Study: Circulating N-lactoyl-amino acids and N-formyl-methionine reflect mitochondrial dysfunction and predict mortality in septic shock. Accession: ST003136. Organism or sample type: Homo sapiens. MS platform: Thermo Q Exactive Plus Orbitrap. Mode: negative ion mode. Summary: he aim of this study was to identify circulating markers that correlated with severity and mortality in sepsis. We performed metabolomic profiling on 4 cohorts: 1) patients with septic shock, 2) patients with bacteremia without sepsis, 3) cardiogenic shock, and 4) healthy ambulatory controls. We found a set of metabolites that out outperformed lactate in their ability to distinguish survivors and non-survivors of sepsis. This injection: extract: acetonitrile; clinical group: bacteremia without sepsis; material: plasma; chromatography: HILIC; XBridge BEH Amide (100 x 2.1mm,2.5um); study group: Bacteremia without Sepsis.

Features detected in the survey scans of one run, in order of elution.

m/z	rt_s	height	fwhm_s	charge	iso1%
224.906	395	5.6e4	7	-	-
288.950	395	4.5e4	6	-	-
276.847	395	4.4e4	7	-	-
596.915	395	4.3e4	6	-	-
566.811	395	4.2e4	6	-	-
100.004	395	4.1e4	18	-	-
129.019	396	1.1e6	11	1	6
85.030	396	4.6e5	10	-	-
282.948	396	3.4e5	9	-	-
322.941	396	1.6e5	9	-	-
93.010	396	1.4e5	31	-	-
219.062	396	8.6e4	11	-	-
388.913	396	7.6e4	7	-	-
364.951	396	6.7e4	7	-	-
476.966	396	5.7e4	7	-	-
210.972	396	5.7e4	10	-	-
346.902	396	5.6e4	7	-	-
99.926	396	4.2e4	7	-	-
464.872	396	3.9e4	7	-	-
114.936	396	3.5e4	15	-	-
298.922	396	3.2e4	7	-	-
135.030	397	8.6e5	5	-	-
116.929	397	7.8e5	6	-	-
194.906	397	5.9e5	6	-	-
145.062	397	5.1e5	5	-	-
165.040	397	4.8e5	5	-	-
107.045	397	3.3e5	5	-	-
328.984	397	1.8e5	4	-	-
196.994	397	1.6e5	4	-	-
147.041	397	1.5e5	5	-	-
131.046	397	1.4e5	5	-	-
168.078	397	1.1e5	5	-	-
104.036	397	9.2e4	4	-	-
195.906	397	8.8e4	6	-	-
117.929	397	8.1e4	21	-	-
404.944	397	6.9e4	5	-	-
355.088	397	4.3e4	9	-	-
136.991	397	4.2e4	16	-	-
143.071	397	3.7e4	16	-	-
192.911	397	3.5e4	10	-	-
166.984	399	1.7e5	6	-	-
347.003	401	4.6e5	20	-	-
114.055	401	2.7e5	5	-	-
935.195	401	2.5e5	6	-	-
348.999	401	1.8e5	4	-	-
143.082	402	7.0e5	6	-	-
86.025	402	3.4e5	6	-	-
203.067	402	2.6e5	7	-	-
123.545	402	2.0e5	5	-	-
171.077	402	1.3e5	9	-	-
159.114	403	9.8e5	6	-	-
88.040	403	9.7e5	6	-	-
203.104	403	8.1e5	6	-	-
989.104	403	7.4e5	5	-	-
681.049	403	6.2e5	6	-	-
77.298	403	6.0e5	6	-	-
82.259	403	5.9e5	6	-	-
169.977	403	5.7e5	5	-	-
369.060	403	5.3e5	7	-	-
215.067	403	5.1e5	7	-	-
114.056	403	5.0e5	3	-	-
337.020	403	4.5e5	5	-	-
426.997	403	4.0e5	7	-	-
625.114	403	3.8e5	6	-	-
157.098	403	3.8e5	7	-	-
233.078	403	3.4e5	9	-	-
288.391	403	3.4e5	6	-	-
168.006	403	3.4e5	6	-	-
293.813	403	3.2e5	8	-	-
244.001	403	3.1e5	5	-	-
201.088	403	2.6e5	5	-	-
73.023	403	2.4e5	6	-	-
229.083	403	2.3e5	5	-	-
88.038	403	2.2e5	7	-	-
283.264	403	2.1e5	9	-	-
87.032	403	1.7e5	5	-	-
101.048	403	1.6e5	6	-	-
125.024	403	1.2e5	8	-	-
505.040	404	8.3e5	5	-	-
663.061	404	6.6e5	5	-	-
643.104	404	6.4e5	13	1	28
73.232	404	4.5e5	5	-	-
328.829	404	3.7e5	5	-	-
292.100	404	3.2e5	7	-	-
288.399	404	2.5e5	7	-	-
366.986	404	2.3e5	10	-	-
189.088	404	1.9e5	6	-	-
116.035	404	1.3e5	8	-	-
125.987	404	1.0e5	7	-	-
74.025	404	1.0e5	31	-	-
199.170	404	8.5e4	17	-	-
73.030	407	6.0e5	138	-	-
96.970	408	9.6e5	8	-	-
205.035	408	8.3e5	14	1	8
101.025	408	3.1e5	442	-	-
91.030	408	2.4e5	14	-	-
188.056	408	7.6e4	6	-	-
606.159	408	6.9e4	8	-	-
315.049	408	6.8e4	26	-	-
219.014	408	4.5e4	8	-	-
103.022	408	4.0e4	11	-	-
291.250	409	2.7e5	7	-	-
191.008	409	1.2e5	23	-	-
348.999	409	9.4e4	25	-	-
973.139	409	8.9e4	8	1	42
392.010	409	6.2e4	6	-	-
607.132	409	5.8e4	7	-	-
185.076	409	5.7e4	94	-	-
411.032	409	4.9e4	7	-	-
138.020	409	4.0e4	34	-	-
223.082	409	3.7e4	34	-	-
637.088	409	3.4e4	8	-	-
213.078	409	3.4e4	19	-	-
665.085	410	1.6e5	17	-	-
307.078	410	1.1e5	5	-	-
266.088	410	6.6e4	7	-	-
190.930	410	6.5e4	4	-	-
227.087	410	5.7e4	46	-	-
181.045	410	5.4e4	11	-	-
175.025	410	5.0e4	11	-	-
239.077	410	5.0e4	5	-	-
331.079	410	4.9e4	7	-	-
114.936	410	4.5e4	9	-	-
674.033	410	4.2e4	18	-	-
538.016	410	3.2e4	12	-	-
92.035	411	7.8e5	18	-	-
78.959	411	3.4e5	9	-	-
389.061	411	2.9e5	17	-	-
235.046	411	2.5e5	8	-	-
305.063	411	2.1e5	5	-	-
703.032	411	1.4e5	13	-	-
143.021	411	1.0e5	24	-	-
627.138	411	9.4e4	17	-	-
141.023	411	6.9e4	34	-	-
141.011	411	5.8e4	9	-	-
219.051	411	5.2e4	36	-	-
102.056	411	4.1e4	131	-	-
516.030	411	4.1e4	7	-	-
77.015	411	3.9e4	19	-	-
116.025	411	3.5e4	25	-	-
272.071	412	2.3e5	9	-	-
401.069	412	2.2e5	6	-	-
280.043	412	1.1e5	8	-	-
687.067	412	8.8e4	14	1	33
293.997	412	7.7e4	18	-	-
407.089	412	7.0e4	6	-	-
158.993	412	6.6e4	9	-	-
118.942	412	6.2e4	57	-	-
281.249	412	4.2e4	45	-	-
217.035	412	4.1e4	11	-	-
696.016	412	3.2e4	18	-	-
449.152	414	6.9e5	6	1	16
209.030	414	1.8e5	31	-	-
100.986	414	1.8e5	11	-	-
741.079	414	3.5e4	18	-	-
147.030	415	6.3e5	24	1	6
91.030	415	2.4e5	13	-	-
294.993	415	1.9e5	19	-	-
261.072	415	9.2e4	16	-	-
515.018	415	7.5e4	19	-	-
725.015	415	5.6e4	14	-	-
120.057	415	4.2e4	278	-	-
250.986	415	3.7e4	19	-	-
335.047	416	3.9e5	26	1	14
433.014	416	3.2e5	19	1	12
146.046	416	2.0e5	46	-	-
191.110	416	5.4e4	8	-	-
150.056	416	4.8e4	24	-	-
191.034	416	4.5e4	18	-	-
196.976	417	9.3e5	6	-	-
85.030	417	2.4e5	21	-	-
448.989	417	1.5e5	24	-	-
293.135	417	1.3e5	8	-	-
143.916	417	1.3e5	47	-	-
247.057	417	1.3e5	7	-	-
117.016	417	1.2e5	54	-	-
439.032	417	8.6e4	36	-	-
130.087	417	6.8e4	91	-	-
238.093	417	6.7e4	277	-	-
373.003	417	5.2e4	12	-	-
709.049	417	5.0e4	11	-	-
473.007	417	4.7e4	16	-	-
152.986	417	4.5e4	6	-	-
649.120	417	3.8e4	13	-	-
658.067	417	3.7e4	17	-	-
80.012	417	3.6e4	84	-	-
99.007	418	7.5e5	350	1	3
357.029	418	2.0e5	17	-	-
229.046	418	4.2e4	6	-	-
204.033	418	3.8e4	29	-	-
130.023	418	3.6e4	32	-	-
191.049	418	3.5e4	19	-	-
360.105	420	9.5e4	5	-	-
191.031	420	7.6e4	23	-	-
470.971	420	6.2e4	26	-	-
351.021	420	5.8e4	23	-	-
143.035	420	5.4e4	143	-	-
191.005	420	4.9e4	18	-	-
191.011	421	2.4e5	23	-	-
253.032	421	1.3e5	22	-	-
